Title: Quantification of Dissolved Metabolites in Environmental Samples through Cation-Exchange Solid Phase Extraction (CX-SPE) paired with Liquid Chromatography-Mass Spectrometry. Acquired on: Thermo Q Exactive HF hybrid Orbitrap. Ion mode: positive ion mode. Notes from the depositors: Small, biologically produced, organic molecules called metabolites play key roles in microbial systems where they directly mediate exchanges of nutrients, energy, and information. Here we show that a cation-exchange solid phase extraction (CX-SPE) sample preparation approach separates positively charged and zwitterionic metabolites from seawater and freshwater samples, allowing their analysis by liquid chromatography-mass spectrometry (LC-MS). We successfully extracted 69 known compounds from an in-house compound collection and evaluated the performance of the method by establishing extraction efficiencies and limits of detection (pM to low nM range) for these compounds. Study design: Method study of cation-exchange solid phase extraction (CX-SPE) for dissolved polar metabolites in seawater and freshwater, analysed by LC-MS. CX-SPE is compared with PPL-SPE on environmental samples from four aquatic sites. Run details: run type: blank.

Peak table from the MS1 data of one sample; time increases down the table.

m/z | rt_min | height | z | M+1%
169.002 | 14.95 | 1.6e4 | - | -
162.967 | 14.95 | 1.5e4 | - | -
722.864 | 14.97 | 3.7e4 | - | -
254.973 | 14.97 | 1.6e4 | - | -
367.971 | 14.98 | 7.3e4 | - | -
487.921 | 14.98 | 7.1e4 | - | -
597.959 | 14.98 | 6.7e4 | - | -
593.004 | 14.98 | 3.3e4 | - | -
139.979 | 14.98 | 2.0e4 | - | -
335.910 | 14.98 | 1.9e4 | - | -
533.351 | 14.98 | 1.7e4 | - | -
719.905 | 14.98 | 1.7e4 | - | -
599.956 | 14.98 | 1.7e4 | - | -
323.057 | 15.00 | 6.3e4 | - | -
207.018 | 15.00 | 5.5e4 | - | -
717.909 | 15.00 | 5.1e4 | - | -
712.953 | 15.00 | 4.3e4 | - | -
213.094 | 15.00 | 4.3e4 | - | -
478.010 | 15.00 | 4.1e4 | - | -
230.995 | 15.00 | 4.0e4 | - | -
334.118 | 15.00 | 2.6e4 | - | -
293.058 | 15.00 | 2.2e4 | - | -
707.998 | 15.00 | 2.1e4 | - | -
536.165 | 15.00 | 1.6e4 | - | -
248.022 | 15.01 | 1.4e5 | - | -
482.965 | 15.01 | 6.8e4 | - | -
602.915 | 15.01 | 6.0e4 | - | -
235.951 | 15.01 | 5.5e4 | - | -
193.002 | 15.01 | 4.8e4 | - | -
363.016 | 15.01 | 3.9e4 | - | -
168.069 | 15.01 | 3.4e4 | - | -
827.947 | 15.01 | 2.8e4 | - | -
135.024 | 15.01 | 2.5e4 | - | -
165.991 | 15.01 | 1.7e4 | - | -
232.027 | 15.01 | 1.6e4 | - | -
837.857 | 15.01 | 1.5e4 | - | -
60.067 | 15.03 | 1.1e5 | - | -
372.926 | 15.03 | 7.7e4 | - | -
290.073 | 15.03 | 6.7e4 | - | -
179.010 | 15.03 | 3.8e4 | - | -
